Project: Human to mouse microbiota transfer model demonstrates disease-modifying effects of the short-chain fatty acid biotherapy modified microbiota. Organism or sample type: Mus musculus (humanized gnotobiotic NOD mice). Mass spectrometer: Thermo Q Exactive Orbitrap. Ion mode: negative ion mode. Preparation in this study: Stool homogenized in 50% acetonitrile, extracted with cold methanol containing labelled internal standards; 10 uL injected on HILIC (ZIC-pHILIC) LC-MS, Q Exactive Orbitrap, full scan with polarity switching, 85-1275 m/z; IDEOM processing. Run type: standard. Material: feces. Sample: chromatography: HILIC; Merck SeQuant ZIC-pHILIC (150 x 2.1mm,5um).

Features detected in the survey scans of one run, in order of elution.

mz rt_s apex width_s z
146.025 780 3.3e4 51 -
321.049 780 3.0e4 20 -
98.025 780 3.0e4 124 -
100.997 781 6.4e4 33 -
567.801 781 3.2e4 39 -
187.038 782 1.6e5 13 -
173.043 782 9.2e4 14 -
189.035 782 5.4e4 14 -
235.044 782 4.6e4 12 -
214.057 783 9.4e4 13 -
405.096 783 4.6e4 17 -
312.393 783 3.5e4 26 -
311.116 783 3.2e4 10 -
177.057 783 3.1e4 9 -
557.841 783 3.0e4 12 -
134.047 786 3.6e4 64 -
171.066 786 3.3e4 132 -
440.887 787 1.1e5 217 -
100.978 787 6.4e4 38 -
191.056 787 4.5e4 16 -
799.728 787 3.7e4 19 -
849.703 787 3.3e4 25 -
613.297 787 3.0e4 7 -
564.792 789 6.7e4 67 -
526.834 789 6.4e4 25 -
694.760 789 4.4e4 23 -
101.989 791 1.1e5 204 -
503.823 792 1.6e5 163 1
752.736 792 3.8e4 18 -
325.904 792 3.3e4 28 -
618.804 793 4.4e4 32 -
796.721 793 4.3e4 19 -
628.770 794 1.1e5 229 -
629.786 794 8.6e4 107 -
146.979 794 5.8e4 213 -
690.756 794 5.6e4 15 -
428.859 794 4.4e4 38 -
983.668 794 3.0e4 6 -
238.108 795 3.6e4 109 -
250.920 795 3.5e4 13 -
576.803 796 9.9e4 56 -
662.770 796 9.2e4 38 -
785.722 796 3.9e4 29 -
312.393 796 3.6e4 22 -
1008.649 796 3.5e4 17 -
292.897 796 3.1e4 19 -
668.771 797 4.1e4 23 -
776.720 797 3.9e4 30 -
384.874 797 3.8e4 14 -
765.726 797 3.4e4 36 -
120.949 797 3.1e4 110 -
584.794 798 5.4e4 36 -
420.877 798 4.0e4 23 -
871.689 798 3.3e4 27 -
760.748 798 3.0e4 18 -
679.762 799 4.8e4 19 -
542.807 799 4.4e4 22 -
704.760 799 3.8e4 43 -
621.813 799 3.5e4 28 -
319.879 799 3.5e4 18 -
757.740 799 3.2e4 28 -
659.763 800 5.7e4 17 -
726.745 800 4.8e4 32 -
515.849 800 4.3e4 29 -
442.859 800 4.2e4 31 -
701.752 800 3.3e4 27 -
129.019 800 2.2e5 13 -
292.397 800 5.5e4 20 -
940.644 800 3.6e4 6 -
660.797 800 3.2e4 14 -
712.744 801 9.3e4 78 -
924.673 801 8.5e4 190 -
386.868 801 6.5e4 41 -
345.379 801 6.3e4 33 -
637.775 801 3.7e4 36 -
451.844 801 3.2e4 20 -
810.725 801 3.1e4 11 -
100.979 802 4.3e4 19 -
902.684 802 4.0e4 22 -
601.803 802 3.9e4 22 -
626.780 802 3.6e4 31 -
838.708 802 3.2e4 28 -
295.405 802 3.2e4 19 -
740.730 802 3.1e4 10 -
715.752 803 8.8e4 25 -
345.879 803 4.6e4 39 -
826.726 803 3.3e4 18 -
280.904 803 3.1e4 27 -
100.980 804 4.5e4 6 -
852.710 804 3.8e4 27 -
671.788 804 3.3e4 29 -
374.160 805 6.6e4 13 -
100.996 805 6.6e4 25 -
723.738 805 4.6e4 27 -
743.737 805 3.6e4 34 -
165.040 805 3.1e4 72 -
732.745 806 4.7e4 33 -
774.732 807 3.5e4 24 -
247.918 807 3.3e4 29 -
504.859 807 3.0e4 7 -
258.056 809 8.0e4 18 -
100.992 809 6.3e4 48 -
304.044 809 3.2e4 17 -
500.376 810 4.0e4 15 -
170.997 811 1.1e5 23 -
556.365 811 4.1e4 10 -
573.354 811 3.4e4 12 -
137.987 811 3.3e4 47 -
609.347 811 3.1e4 11 -
553.358 812 4.2e4 14 -
659.322 812 3.4e4 9 -
398.862 812 3.3e4 36 -
499.936 813 1.2e5 11 -
393.972 813 9.7e4 14 -
215.056 813 3.2e4 34 -
142.051 814 2.0e5 14 -
288.008 814 1.5e5 12 -
450.402 814 1.0e5 11 -
328.000 814 1.0e5 14 -
397.420 814 9.6e4 14 -
414.408 814 5.3e4 13 -
539.928 814 5.1e4 12 -
361.426 814 4.4e4 14 -
187.061 814 3.4e4 91 -
417.416 815 8.8e4 14 -
447.394 815 8.2e4 11 -
394.411 815 6.9e4 12 -
923.793 815 6.2e4 14 -
364.434 815 5.8e4 13 -
341.429 815 4.6e4 10 -
606.340 815 3.9e4 15 -
308.444 815 3.6e4 7 -
493.920 815 3.4e4 13 -
583.917 815 3.1e4 9 -
576.363 815 3.0e4 11 -
222.036 816 1.3e5 14 -
433.965 816 8.6e4 12 -
116.072 816 7.4e4 16 -
344.438 816 5.2e4 13 -
467.389 816 5.1e4 12 -
520.373 816 4.1e4 12 -
711.862 816 3.8e4 11 -
599.884 816 3.6e4 10 -
161.046 817 6.5e4 22 -
626.778 817 3.7e4 9 -
207.954 817 3.2e4 115 -
605.900 818 5.4e4 13 -
143.035 818 4.7e4 22 -
186.038 821 6.7e4 16 -
144.971 823 4.0e4 11 -
100.978 823 5.1e4 15 -
346.056 824 8.9e4 21 -
103.059 824 3.9e4 13 -
187.098 825 3.1e4 77 -
152.033 826 5.6e4 15 -
373.859 826 4.5e4 20 -
100.998 826 3.8e4 14 -
189.017 828 4.6e4 12 -
167.035 829 1.3e5 16 -
131.054 829 5.0e4 16 -
214.033 829 4.2e4 13 -
432.388 829 3.9e4 16 -
673.763 829 3.5e4 5 -
247.919 830 3.9e4 52 -
601.801 832 3.1e4 16 -
121.029 833 1.9e5 91 -
329.016 833 9.1e4 18 -
964.661 833 3.3e4 25 -
198.954 833 3.1e4 30 -
280.904 834 3.4e4 29 -
746.743 834 3.2e4 34 -
743.737 835 3.9e4 15 -
626.782 835 3.8e4 12 -
192.023 836 4.0e4 21 -
758.753 836 3.2e4 20 -
701.750 836 3.1e4 54 -
336.891 837 4.5e4 8 -
303.904 837 4.1e4 111 -
100.979 840 4.7e4 37 -
1036.644 840 3.4e4 20 -
902.686 840 3.0e4 7 -
584.792 841 6.4e4 42 -
100.998 841 6.4e4 11 -
365.874 841 3.9e4 52 -
309.018 841 3.4e4 10 -
732.743 842 3.4e4 28 -
693.764 842 3.3e4 34 -
331.000 842 3.0e4 14 -
243.046 843 6.4e4 12 -
203.054 844 1.6e5 14 -
818.707 844 7.0e4 55 -
244.067 845 1.3e5 14 -
144.971 845 3.7e4 14 -
425.842 846 1.0e5 124 -
821.711 846 4.1e4 18 -
668.767 846 3.3e4 26 -
782.718 847 3.1e4 7 -
373.859 848 3.8e4 7 -
598.794 848 3.4e4 40 -
532.804 848 3.0e4 9 -
511.810 849 6.4e4 64 -
774.739 849 3.8e4 9 -
473.859 849 3.1e4 19 -
632.794 850 4.0e4 39 -
841.708 850 3.3e4 12 -
100.992 851 5.3e4 23 -
398.361 851 5.1e4 25 -
603.771 851 4.3e4 60 -
762.716 851 3.9e4 36 -
606.780 852 1.7e5 230 -
520.811 852 8.2e4 52 -
381.868 852 4.5e4 45 -
732.741 852 4.2e4 20 -
403.863 852 3.7e4 42 -
393.853 852 3.4e4 53 -
654.784 852 3.3e4 47 -
684.742 852 3.1e4 14 -
706.729 852 3.0e4 11 -
414.847 853 1.4e5 114 -
553.798 853 9.4e4 49 -
617.775 853 5.2e4 27 -
637.774 853 3.8e4 50 -
258.909 854 1.6e5 175 -
447.833 854 1.4e5 120 -
478.832 854 8.5e4 119 -
573.794 854 7.8e4 50 -
436.843 854 5.6e4 54 -
100.979 854 4.7e4 56 -
467.829 855 1.1e5 69 -
667.749 855 3.4e4 24 -
345.379 856 5.6e4 37 -
280.904 856 4.8e4 21 -
595.787 856 4.0e4 37 -
752.735 856 3.6e4 30 -
356.885 856 3.6e4 37 -
623.767 856 3.3e4 17 -
626.778 857 4.9e4 27 -
648.769 857 4.8e4 56 -
765.725 857 4.2e4 53 -
312.393 857 3.5e4 61 -
902.687 857 3.4e4 9 -
757.738 857 3.3e4 7 -
570.786 858 3.9e4 70 -
489.825 858 3.5e4 62 -
531.809 859 5.8e4 93 -
333.886 860 9.2e4 67 -
428.860 860 3.5e4 28 -
495.835 861 3.3e4 16 -
383.858 862 3.6e4 56 -
687.748 862 3.3e4 46 -
623.768 863 3.6e4 15 -
468.829 864 3.6e4 52 -
336.893 865 4.4e4 22 -
305.875 865 3.2e4 14 -
167.032 866 8.6e4 13 -
217.033 866 7.6e4 14 -
100.996 866 4.9e4 11 -
354.859 866 3.3e4 29 -
173.045 867 3.7e4 61 -
140.934 867 3.2e4 37 -
197.055 867 3.0e4 20 -
101.061 868 6.8e4 17 -
389.913 868 3.8e4 8 -
272.997 868 3.4e4 10 -
740.729 868 3.1e4 39 -
365.375 869 4.6e4 39 -
614.765 869 3.8e4 49 -
540.810 870 8.5e4 237 -
248.895 870 4.0e4 23 -
940.644 870 3.9e4 28 -
348.387 870 3.5e4 13 -
539.796 870 3.4e4 52 -
476.814 870 3.1e4 6 -
458.828 870 1.3e5 110 -
286.891 870 7.9e4 33 -
250.921 870 3.2e4 135 -
261.137 871 7.5e4 35 -
501.818 871 3.2e4 124 -
238.913 872 1.7e5 173 -
180.926 872 1.4e5 34 -
246.898 872 1.1e5 33 -
392.854 872 6.1e4 17 -
182.923 872 5.9e4 64 -
411.841 872 4.7e4 53 -
679.762 872 4.6e4 35 -
119.947 872 4.0e4 19 -
280.874 872 3.9e4 30 -
352.864 873 2.1e5 313 -
646.774 874 6.8e4 44 -
426.840 874 3.9e4 80 -
664.740 874 3.5e4 35 -
372.858 875 1.3e5 246 -
118.952 875 8.1e4 61 -
158.944 875 4.6e4 25 -
634.765 875 3.5e4 112 -
418.862 875 3.3e4 74 -
212.075 875 3.1e4 41 -
100.997 876 5.3e4 14 -
138.970 877 3.8e4 192 -
626.781 877 3.6e4 22 -
436.844 878 6.8e4 32 -
581.781 879 4.2e4 51 -
166.023 879 3.8e4 34 -
192.988 880 4.7e4 16 -
428.422 884 3.2e4 22 -
165.056 886 3.1e4 41 -
478.396 887 3.8e4 17 -
100.979 887 3.7e4 16 -
178.934 887 3.0e4 34 -
455.978 890 9.9e4 21 -
667.905 890 3.3e4 20 -
350.014 891 1.3e5 18 -
390.006 891 7.7e4 16 -
495.970 891 4.6e4 20 -
436.405 891 4.1e4 17 -
449.961 891 3.5e4 21 -
489.388 891 3.5e4 18 -
328.032 892 2.2e5 20 1
110.985 892 8.3e4 21 -
425.414 892 4.4e4 13 -
383.424 892 4.0e4 19 -
100.992 892 3.7e4 5 -
330.881 892 3.4e4 18 -
146.046 892 3.1e4 16 -
561.941 893 6.5e4 19 -
555.925 893 4.0e4 18 -
486.381 893 3.2e4 12 -
433.995 894 3.7e4 18 -
539.364 894 3.2e4 13 -
542.369 895 3.4e4 21 -
103.004 896 3.5e4 21 -
342.371 896 3.1e4 6 -
175.025 898 4.3e4 19 -
222.036 899 4.0e4 14 -
177.040 899 3.1e4 26 -
100.991 900 3.2e4 19 -
393.972 900 3.1e4 9 -
182.043 901 9.9e4 12 -
288.008 901 4.0e4 11 -
626.778 901 3.2e4 6 -
131.044 901 3.2e4 7 -
113.024 902 9.4e4 19 -
87.045 903 1.1e5 15 -
153.017 903 5.7e4 18 -
100.978 905 3.6e4 35 -
124.002 905 3.2e4 57 -
757.421 906 4.3e4 21 -
341.109 907 7.1e4 14 -
345.878 907 3.2e4 6 -
250.145 907 3.0e4 37 -
307.085 908 4.8e4 15 -
361.865 910 1.9e5 280 -
254.882 910 5.2e4 18 -
252.883 910 4.1e4 15 -
178.815 911 8.2e4 18 -
411.841 911 5.6e4 20 -
176.817 911 4.9e4 14 -
556.801 911 4.3e4 18 -
595.787 911 4.1e4 23 -
305.087 911 3.6e4 22 -
759.420 912 4.5e4 17 -
180.813 912 4.3e4 20 -
100.992 912 3.7e4 28 -
528.800 913 6.4e4 54 -
373.859 913 3.3e4 45 -
354.994 914 6.5e4 12 -
356.993 914 4.8e4 12 -
453.832 914 3.6e4 54 -
706.730 914 3.6e4 49 -
626.784 914 3.3e4 13 -
519.797 914 3.0e4 30 -
383.858 915 3.8e4 48 -
609.786 916 3.3e4 38 -
352.997 917 1.0e5 14 -
365.106 917 8.4e4 13 -
132.030 917 4.2e4 33 -
100.978 919 3.7e4 17 -
444.827 920 3.8e4 30 -
100.996 921 5.8e4 11 -
100.974 921 4.0e4 33 -
94.991 921 3.7e4 36 -
94.970 921 3.1e4 14 -
247.913 922 3.4e4 8 -
930.684 923 3.4e4 4 -
124.007 925 1.1e5 16 -
113.036 925 4.9e4 17 -
153.028 925 4.4e4 12 -
403.862 927 3.2e4 15 -
539.796 928 4.0e4 44 -
940.643 928 3.2e4 39 -
435.843 929 3.2e4 14 -
103.999 931 1.4e5 585 -
391.003 933 7.8e4 15 -
483.804 933 3.5e4 46 -
369.021 934 1.8e5 17 -
173.016 935 9.2e4 16 -
496.968 935 4.3e4 17 -
412.985 935 3.7e4 18 -
350.936 936 3.6e4 13 -
370.933 936 3.3e4 14 -
